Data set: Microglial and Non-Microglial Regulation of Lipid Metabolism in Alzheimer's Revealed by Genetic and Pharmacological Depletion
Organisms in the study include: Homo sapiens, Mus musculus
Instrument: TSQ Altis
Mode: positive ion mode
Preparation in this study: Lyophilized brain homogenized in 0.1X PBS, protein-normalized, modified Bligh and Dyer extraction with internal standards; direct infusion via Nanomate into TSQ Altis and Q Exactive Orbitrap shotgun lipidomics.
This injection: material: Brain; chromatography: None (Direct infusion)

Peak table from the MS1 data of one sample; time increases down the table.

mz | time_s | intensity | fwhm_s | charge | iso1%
582.6 | 55 | 2.6e5 | 10 | - | -
716.7 | 55 | 3.7e5 | 9 | - | -
943.1 | 55 | 3.2e5 | 6 | - | -
626.1 | 55 | 3.0e5 | 260 | - | -
525.9 | 55 | 2.9e5 | 4 | - | -
977.1 | 55 | 2.6e5 | 8 | - | -
751.8 | 55 | 2.4e5 | 5 | - | -
588.3 | 56 | 3.4e5 | 4 | - | -
986.0 | 56 | 2.8e5 | 6 | - | -
528.6 | 56 | 3.5e5 | 17 | - | -
565.3 | 57 | 3.8e5 | 5 | - | -
589.1 | 57 | 3.6e5 | 4 | - | -
602.9 | 57 | 3.4e5 | 12 | - | -
991.7 | 57 | 3.3e5 | 7 | - | -
668.4 | 57 | 2.8e5 | 11 | - | -
650.8 | 57 | 2.7e5 | 4 | - | -
517.1 | 57 | 3.7e5 | 4 | - | -
687.9 | 57 | 3.6e5 | 4 | - | -
610.2 | 57 | 3.4e5 | 264 | - | -
660.2 | 57 | 3.3e5 | 245 | - | -
883.7 | 57 | 3.1e5 | 2 | - | -
718.1 | 57 | 2.9e5 | 8 | - | -
872.0 | 57 | 2.8e5 | 5 | - | -
518.5 | 57 | 2.7e5 | 3 | - | -
644.3 | 57 | 2.4e5 | 246 | - | -
911.8 | 57 | 2.3e5 | 3 | - | -
974.6 | 58 | 3.6e5 | 256 | - | -
992.6 | 58 | 3.6e5 | 15 | - | -
713.6 | 58 | 3.5e5 | 256 | - | -
967.6 | 58 | 3.5e5 | 247 | - | -
562.8 | 58 | 3.2e5 | 4 | - | -
646.3 | 58 | 2.8e5 | 4 | - | -
586.3 | 58 | 2.8e5 | 6 | - | -
513.6 | 58 | 3.7e5 | 12 | - | -
652.4 | 58 | 3.7e5 | 25 | - | -
618.1 | 58 | 3.6e5 | 274 | - | -
714.6 | 58 | 3.6e5 | 273 | - | -
688.7 | 58 | 3.4e5 | 4 | - | -
527.1 | 58 | 3.2e5 | 5 | - | -
946.1 | 58 | 3.0e5 | 247 | - | -
578.1 | 58 | 3.0e5 | 6 | - | -
873.2 | 58 | 2.6e5 | 243 | - | -
897.9 | 58 | 2.4e5 | 4 | - | -
757.7 | 59 | 3.8e5 | 249 | - | -
726.8 | 59 | 3.7e5 | 261 | - | -
590.4 | 59 | 3.2e5 | 5 | - | -
999.4 | 59 | 3.2e5 | 245 | - | -
557.1 | 59 | 3.1e5 | 6 | - | -
582.2 | 59 | 2.7e5 | 6 | - | -
970.6 | 59 | 3.6e5 | 255 | - | -
880.1 | 59 | 3.4e5 | 253 | - | -
598.9 | 59 | 3.0e5 | 4 | - | -
622.0 | 59 | 2.9e5 | 248 | - | -
508.2 | 60 | 3.8e5 | 5 | - | -
625.1 | 60 | 3.6e5 | 267 | - | -
975.2 | 60 | 3.6e5 | 244 | - | -
983.5 | 60 | 3.5e5 | 281 | - | -
662.5 | 60 | 3.3e5 | 249 | - | -
938.0 | 60 | 3.3e5 | 252 | - | -
907.0 | 60 | 3.3e5 | 5 | - | -
936.0 | 60 | 3.3e5 | 245 | - | -
561.5 | 60 | 3.1e5 | 8 | - | -
699.0 | 60 | 3.0e5 | 5 | - | -
963.0 | 60 | 2.8e5 | 245 | - | -
960.0 | 60 | 2.5e5 | 248 | - | -
629.8 | 60 | 3.7e5 | 246 | - | -
825.9 | 60 | 3.5e5 | 251 | - | -
730.7 | 60 | 3.2e5 | 250 | - | -
998.7 | 60 | 2.9e5 | 243 | - | -
665.0 | 60 | 2.8e5 | 256 | - | -
985.7 | 60 | 2.6e5 | 245 | - | -
943.6 | 301 | 3.7e5 | 278 | - | -
988.5 | 301 | 3.7e5 | 265 | - | -
668.9 | 301 | 3.6e5 | 246 | - | -
646.6 | 301 | 3.5e5 | 280 | - | -
918.0 | 301 | 3.3e5 | 247 | - | -
926.5 | 302 | 3.8e5 | 261 | - | -
916.0 | 302 | 3.4e5 | 257 | - | -
756.7 | 303 | 3.7e5 | 249 | - | -
922.5 | 303 | 3.5e5 | 246 | - | -
691.1 | 303 | 3.1e5 | 250 | - | -
602.5 | 303 | 3.7e5 | 249 | - | -
703.1 | 303 | 3.6e5 | 266 | - | -
960.8 | 303 | 3.3e5 | 250 | - | -
637.9 | 303 | 3.2e5 | 247 | - | -
992.2 | 304 | 3.8e5 | 249 | 1 | 91
652.2 | 304 | 3.8e5 | 250 | - | -
937.0 | 304 | 3.4e5 | 250 | - | -
951.1 | 304 | 3.1e5 | 259 | - | -
952.2 | 305 | 3.8e5 | 255 | - | -
704.9 | 305 | 3.8e5 | 258 | - | -
746.9 | 305 | 3.7e5 | 7 | - | -
658.5 | 305 | 3.5e5 | 256 | - | -
861.5 | 305 | 3.4e5 | 22 | - | -
643.8 | 305 | 3.4e5 | 249 | - | -
884.1 | 305 | 3.3e5 | 247 | 1 | 61
607.9 | 305 | 3.3e5 | 254 | - | -
702.1 | 305 | 2.9e5 | 11 | - | -
745.0 | 305 | 2.9e5 | 21 | - | -
955.0 | 305 | 2.7e5 | 6 | - | -
828.0 | 306 | 3.7e5 | 16 | - | -
636.3 | 306 | 3.6e5 | 280 | - | -
666.9 | 306 | 3.4e5 | 19 | - | -
622.4 | 306 | 3.1e5 | 6 | - | -
772.8 | 306 | 3.1e5 | 251 | - | -
908.0 | 306 | 3.1e5 | 8 | - | -
650.6 | 306 | 3.1e5 | 253 | - | -
855.0 | 307 | 3.5e5 | 9 | - | -
882.1 | 307 | 3.4e5 | 12 | - | -
689.8 | 307 | 3.3e5 | 248 | - | -
919.9 | 307 | 3.2e5 | 10 | - | -
967.3 | 307 | 3.1e5 | 9 | - | -
717.1 | 307 | 3.1e5 | 11 | - | -
958.2 | 307 | 3.0e5 | 253 | - | -
933.5 | 307 | 3.8e5 | 8 | - | -
916.4 | 307 | 3.8e5 | 262 | - | -
981.6 | 307 | 3.8e5 | 307 | - | -
660.9 | 307 | 3.7e5 | 266 | - | -
612.0 | 307 | 3.1e5 | 8 | - | -
909.0 | 307 | 3.0e5 | 8 | - | -
646.2 | 307 | 2.5e5 | 10 | - | -
630.8 | 308 | 3.8e5 | 250 | - | -
655.5 | 308 | 3.6e5 | 15 | - | -
977.7 | 308 | 3.4e5 | 9 | - | -
986.3 | 308 | 2.9e5 | 252 | - | -
843.9 | 308 | 2.9e5 | 8 | - | -
987.7 | 308 | 2.1e5 | 6 | - | -
686.8 | 309 | 3.8e5 | 14 | - | -
872.7 | 309 | 3.3e5 | 14 | - | -
771.7 | 309 | 3.3e5 | 9 | - | -
975.8 | 309 | 3.1e5 | 9 | - | -
687.9 | 309 | 2.8e5 | 6 | - | -
926.8 | 311 | 3.5e5 | 257 | - | -
713.1 | 311 | 3.3e5 | 278 | - | -
686.2 | 311 | 3.3e5 | 13 | - | -
893.6 | 311 | 3.3e5 | 254 | - | -
711.7 | 311 | 3.2e5 | 19 | - | -
688.8 | 311 | 2.7e5 | 10 | - | -
934.2 | 311 | 3.7e5 | 13 | - | -
729.5 | 311 | 3.7e5 | 255 | - | -
988.8 | 311 | 3.4e5 | 15 | - | -
656.3 | 311 | 3.4e5 | 10 | - | -
963.9 | 311 | 3.1e5 | 5 | - | -
728.2 | 311 | 3.1e5 | 25 | - | -
645.8 | 311 | 3.0e5 | 12 | - | -
872.0 | 312 | 3.7e5 | 14 | - | -
634.5 | 312 | 3.7e5 | 35 | - | -
891.0 | 312 | 3.2e5 | 16 | - | -
652.4 | 312 | 3.2e5 | 9 | - | -
967.0 | 312 | 2.9e5 | 8 | - | -
705.9 | 312 | 2.8e5 | 6 | - | -
916.9 | 312 | 2.6e5 | 6 | - | -
972.2 | 313 | 3.5e5 | 14 | - | -
713.4 | 313 | 3.2e5 | 6 | - | -
986.0 | 313 | 3.1e5 | 17 | - | -
659.8 | 314 | 3.7e5 | 14 | - | -
677.2 | 314 | 3.5e5 | 59 | - | -
946.8 | 314 | 3.3e5 | 8 | - | -
652.8 | 315 | 3.8e5 | 16 | - | -
948.2 | 315 | 3.5e5 | 6 | - | -
638.1 | 315 | 3.4e5 | 13 | - | -
987.3 | 315 | 3.3e5 | 266 | - | -
633.9 | 315 | 3.3e5 | 13 | - | -
624.1 | 315 | 2.6e5 | 9 | - | -
976.6 | 315 | 3.5e5 | 267 | - | -
964.3 | 315 | 3.5e5 | 10 | - | -
888.0 | 315 | 3.1e5 | 19 | - | -
998.0 | 315 | 3.1e5 | 21 | 1 | 89
718.1 | 316 | 3.6e5 | 23 | - | -
933.1 | 316 | 3.0e5 | 13 | - | -
932.5 | 317 | 3.7e5 | 37 | - | -
705.4 | 317 | 3.7e5 | 14 | - | -
761.9 | 317 | 3.6e5 | 7 | - | -
841.3 | 318 | 3.6e5 | 10 | - | -
676.1 | 318 | 3.4e5 | 15 | - | -
772.0 | 318 | 3.3e5 | 9 | - | -
966.0 | 318 | 3.3e5 | 10 | - | -
977.7 | 318 | 3.1e5 | 10 | 1 | 98
893.3 | 318 | 2.8e5 | 6 | - | -
750.9 | 319 | 3.8e5 | 22 | - | -
921.5 | 319 | 3.8e5 | 30 | - | -
901.4 | 319 | 3.7e5 | 25 | - | -
649.2 | 319 | 3.6e5 | 15 | - | -
877.7 | 319 | 3.6e5 | 29 | - | -
673.0 | 319 | 3.5e5 | 8 | - | -
642.7 | 319 | 3.3e5 | 5 | - | -
732.8 | 319 | 3.2e5 | 11 | - | -
956.8 | 319 | 2.9e5 | 25 | - | -
937.0 | 319 | 2.9e5 | 10 | - | -
715.9 | 319 | 3.6e5 | 16 | - | -
973.2 | 319 | 3.5e5 | 22 | - | -
729.7 | 319 | 3.5e5 | 23 | - | -
990.5 | 319 | 3.4e5 | 19 | - | -
919.5 | 319 | 3.4e5 | 24 | - | -
661.6 | 319 | 2.9e5 | 8 | - | -
666.0 | 319 | 2.4e5 | 6 | - | -
610.2 | 320 | 3.6e5 | 16 | - | -
968.5 | 320 | 3.5e5 | 16 | - | -
962.1 | 321 | 3.7e5 | 19 | - | -
756.9 | 321 | 3.6e5 | 23 | - | -
958.0 | 321 | 3.5e5 | 19 | - | -
621.0 | 321 | 3.4e5 | 32 | - | -
644.2 | 321 | 3.4e5 | 18 | - | -
656.0 | 321 | 2.8e5 | 11 | - | -
959.4 | 322 | 3.8e5 | 18 | - | -
982.6 | 322 | 3.7e5 | 18 | - | -
881.2 | 322 | 3.6e5 | 21 | - | -
730.2 | 322 | 3.5e5 | 10 | - | -
865.1 | 322 | 3.4e5 | 6 | - | -
985.6 | 322 | 3.1e5 | 8 | 1 | 86
877.0 | 322 | 2.7e5 | 4 | - | -
641.7 | 323 | 3.7e5 | 10 | - | -
972.4 | 323 | 3.7e5 | 38 | - | -
970.0 | 323 | 3.7e5 | 17 | - | -
974.3 | 323 | 3.7e5 | 18 | - | -
920.1 | 323 | 3.6e5 | 26 | - | -
645.5 | 323 | 3.5e5 | 11 | - | -
887.6 | 323 | 3.5e5 | 17 | - | -
635.7 | 323 | 3.3e5 | 10 | - | -
622.7 | 323 | 3.2e5 | 9 | - | -
949.8 | 323 | 3.1e5 | 14 | - | -
760.9 | 323 | 3.1e5 | 9 | - | -
871.2 | 323 | 2.6e5 | 5 | - | -
889.5 | 323 | 3.6e5 | 8 | - | -
664.3 | 323 | 3.3e5 | 7 | - | -
672.1 | 323 | 3.2e5 | 20 | - | -
704.6 | 323 | 3.2e5 | 8 | - | -
954.8 | 323 | 2.9e5 | 14 | - | -
882.8 | 324 | 3.7e5 | 8 | - | -
998.4 | 324 | 3.4e5 | 46 | - | -
911.9 | 324 | 2.7e5 | 6 | - | -
986.6 | 325 | 3.7e5 | 30 | - | -
930.2 | 325 | 3.4e5 | 5 | - | -
844.9 | 325 | 2.7e5 | 14 | - | -
926.6 | 326 | 3.4e5 | 5 | - | -
971.5 | 326 | 3.2e5 | 8 | - | -
639.9 | 326 | 3.0e5 | 266 | - | -
712.7 | 326 | 2.9e5 | 9 | - | -
608.1 | 327 | 3.6e5 | 42 | - | -
727.4 | 327 | 3.5e5 | 36 | - | -
870.1 | 327 | 3.1e5 | 14 | - | -
827.8 | 327 | 3.1e5 | 5 | - | -
714.9 | 327 | 3.0e5 | 6 | - | -
722.9 | 327 | 2.8e5 | 10 | - | -
650.2 | 327 | 3.8e5 | 54 | - | -
714.0 | 327 | 3.6e5 | 14 | - | -
719.3 | 327 | 3.5e5 | 18 | - | -
993.7 | 327 | 3.5e5 | 34 | - | -
724.9 | 327 | 3.4e5 | 8 | - | -
670.9 | 327 | 2.8e5 | 5 | - | -
657.8 | 328 | 3.7e5 | 13 | - | -
891.9 | 328 | 3.6e5 | 9 | - | -
973.6 | 328 | 3.5e5 | 28 | - | -
995.9 | 328 | 3.3e5 | 63 | - | -
654.2 | 328 | 2.4e5 | 4 | - | -
943.8 | 329 | 3.7e5 | 14 | - | -
917.2 | 329 | 3.7e5 | 6 | - | -
677.9 | 329 | 3.5e5 | 14 | - | -
990.8 | 329 | 3.0e5 | 18 | 1 | 98
895.1 | 330 | 3.8e5 | 18 | - | -
911.0 | 330 | 3.7e5 | 10 | - | -
909.1 | 330 | 3.4e5 | 7 | - | -
687.9 | 330 | 2.9e5 | 12 | - | -
919.0 | 330 | 2.4e5 | 11 | - | -
980.0 | 331 | 3.1e5 | 34 | - | -
960.7 | 331 | 3.1e5 | 30 | - | -
951.2 | 331 | 3.1e5 | 13 | - | -
688.6 | 331 | 3.0e5 | 14 | - | -
969.8 | 331 | 2.6e5 | 6 | - | -
665.1 | 331 | 3.7e5 | 25 | - | -
906.0 | 331 | 3.6e5 | 12 | - | -
618.4 | 331 | 3.6e5 | 21 | - | -
646.9 | 331 | 3.5e5 | 27 | - | -
936.8 | 332 | 3.8e5 | 7 | - | -
943.4 | 332 | 3.6e5 | 12 | - | -
634.0 | 332 | 3.5e5 | 40 | - | -
734.7 | 332 | 3.3e5 | 7 | - | -
632.9 | 333 | 3.7e5 | 6 | - | -
914.0 | 333 | 3.5e5 | 3 | - | -
948.9 | 333 | 3.4e5 | 18 | - | -
650.6 | 333 | 3.4e5 | 18 | - | -
952.1 | 333 | 3.4e5 | 20 | - | -
971.6 | 333 | 3.1e5 | 5 | - | -
882.6 | 334 | 3.5e5 | 6 | - | -
852.8 | 334 | 3.4e5 | 5 | - | -
744.1 | 335 | 3.6e5 | 21 | - | -
982.9 | 335 | 3.4e5 | 20 | - | -
968.0 | 335 | 3.0e5 | 6 | - | -
673.6 | 335 | 2.9e5 | 6 | - | -
712.4 | 335 | 3.7e5 | 73 | - | -
628.8 | 335 | 3.5e5 | 13 | - | -
668.6 | 335 | 3.1e5 | 5 | - | -
771.9 | 335 | 3.0e5 | 17 | - | -
966.5 | 336 | 3.7e5 | 18 | - | -
940.2 | 336 | 3.7e5 | 15 | - | -
845.8 | 336 | 3.6e5 | 3 | - | -
927.7 | 336 | 3.3e5 | 10 | - | -
677.6 | 336 | 3.1e5 | 10 | - | -
980.8 | 336 | 3.1e5 | 6 | - | -
955.9 | 336 | 2.8e5 | 11 | - | -
636.1 | 337 | 3.7e5 | 13 | - | -
667.0 | 337 | 3.5e5 | 47 | - | -
969.6 | 337 | 3.5e5 | 42 | - | -
987.9 | 337 | 3.3e5 | 18 | - | -
656.3 | 338 | 3.7e5 | 17 | - | -
943.7 | 338 | 3.7e5 | 22 | - | -
925.8 | 338 | 3.6e5 | 20 | - | -
990.4 | 338 | 3.5e5 | 14 | - | -
642.3 | 338 | 3.5e5 | 10 | - | -
971.2 | 338 | 3.2e5 | 10 | - | -
670.9 | 338 | 2.9e5 | 12 | - | -
978.8 | 338 | 2.8e5 | 7 | - | -
611.9 | 338 | 2.7e5 | 10 | - | -
975.0 | 338 | 2.6e5 | 17 | - | -
624.0 | 338 | 2.5e5 | 10 | - | -
861.8 | 339 | 3.8e5 | 17 | - | -
674.2 | 339 | 3.6e5 | 6 | - | -
868.7 | 339 | 3.3e5 | 16 | - | -
706.5 | 339 | 3.0e5 | 11 | - | -
755.9 | 339 | 3.0e5 | 12 | - | -
935.0 | 339 | 2.5e5 | 5 | - | -
708.7 | 339 | 3.7e5 | 23 | - | -
720.1 | 339 | 3.3e5 | 12 | - | -
660.1 | 339 | 2.4e5 | 8 | - | -
744.6 | 340 | 3.8e5 | 14 | - | -
606.0 | 340 | 3.4e5 | 17 | - | -
705.3 | 340 | 3.3e5 | 15 | - | -
857.8 | 340 | 3.0e5 | 6 | - | -
952.5 | 341 | 3.8e5 | 32 | - | -
619.0 | 341 | 3.7e5 | 27 | - | -
726.9 | 341 | 3.5e5 | 33 | - | -
852.8 | 341 | 3.3e5 | 18 | - | -
720.6 | 341 | 3.1e5 | 7 | - | -
926.7 | 341 | 3.0e5 | 4 | - | -
714.2 | 341 | 2.7e5 | 7 | - | -
913.9 | 342 | 2.9e5 | 4 | - | -
673.7 | 343 | 3.7e5 | 8 | - | -
617.9 | 343 | 3.1e5 | 12 | - | -
997.8 | 343 | 3.1e5 | 6 | - | -
897.1 | 343 | 3.7e5 | 17 | - | -
964.4 | 343 | 3.6e5 | 14 | - | -
973.1 | 343 | 3.1e5 | 43 | - | -
885.1 | 343 | 2.7e5 | 6 | - | -
656.0 | 343 | 2.7e5 | 6 | - | -
621.9 | 343 | 2.6e5 | 5 | - | -
968.3 | 344 | 3.8e5 | 15 | - | -
671.6 | 344 | 3.7e5 | 26 | - | -
909.3 | 344 | 3.7e5 | 10 | 1 | 56
931.1 | 344 | 3.6e5 | 16 | - | -
915.8 | 344 | 3.6e5 | 26 | - | -
879.2 | 344 | 3.6e5 | 8 | - | -
614.1 | 344 | 3.4e5 | 11 | - | -
904.0 | 344 | 3.3e5 | 10 | - | -
824.8 | 344 | 3.0e5 | 5 | - | -
710.0 | 344 | 2.9e5 | 14 | - | -
640.1 | 345 | 3.8e5 | 13 | - | -
875.8 | 345 | 3.0e5 | 6 | - | -
882.1 | 345 | 2.9e5 | 6 | - | -
881.1 | 345 | 2.7e5 | 7 | - | -
664.2 | 345 | 2.6e5 | 6 | - | -
690.9 | 346 | 3.8e5 | 10 | - | -
994.3 | 346 | 3.6e5 | 51 | - | -
626.5 | 346 | 3.4e5 | 293 | - | -
944.4 | 347 | 3.7e5 | 301 | - | -
661.5 | 347 | 3.6e5 | 17 | - | -
984.4 | 347 | 3.4e5 | 10 | - | -
882.8 | 347 | 3.4e5 | 7 | - | -
893.1 | 347 | 3.3e5 | 18 | - | -
906.9 | 347 | 3.1e5 | 14 | - | -
722.7 | 347 | 3.1e5 | 12 | - | -
989.4 | 347 | 3.7e5 | 30 | - | -
988.4 | 347 | 3.7e5 | 4 | - | -
983.0 | 347 | 3.6e5 | 7 | - | -
921.2 | 347 | 3.6e5 | 41 | - | -
759.2 | 347 | 3.6e5 | 6 | - | -
856.9 | 347 | 3.3e5 | 8 | - | -
677.7 | 347 | 3.2e5 | 7 | - | -
931.8 | 347 | 3.1e5 | 5 | - | -
717.6 | 347 | 3.1e5 | 6 | - | -
627.9 | 347 | 3.1e5 | 26 | - | -
875.0 | 347 | 2.6e5 | 22 | - | -
648.0 | 347 | 2.5e5 | 9 | - | -
700.9 | 348 | 2.8e5 | 14 | - | -
871.2 | 348 | 2.7e5 | 6 | - | -
620.3 | 349 | 3.7e5 | 51 | - | -
974.5 | 349 | 3.6e5 | 27 | - | -
665.5 | 349 | 3.6e5 | 21 | - | -
701.7 | 349 | 3.6e5 | 6 | - | -
654.1 | 349 | 3.4e5 | 12 | - | -
714.0 | 349 | 2.9e5 | 12 | - | -
642.4 | 350 | 3.8e5 | 52 | - | -
926.4 | 350 | 3.7e5 | 32 | - | -
948.5 | 350 | 3.5e5 | 12 | - | -
984.1 | 350 | 3.1e5 | 11 | - | -
968.8 | 350 | 3.0e5 | 5 | - | -
670.8 | 350 | 2.9e5 | 10 | - | -
902.9 | 350 | 2.8e5 | 5 | - | -
951.2 | 351 | 3.8e5 | 14 | - | -
649.4 | 351 | 3.8e5 | 35 | - | -
954.2 | 351 | 3.8e5 | 14 | - | -
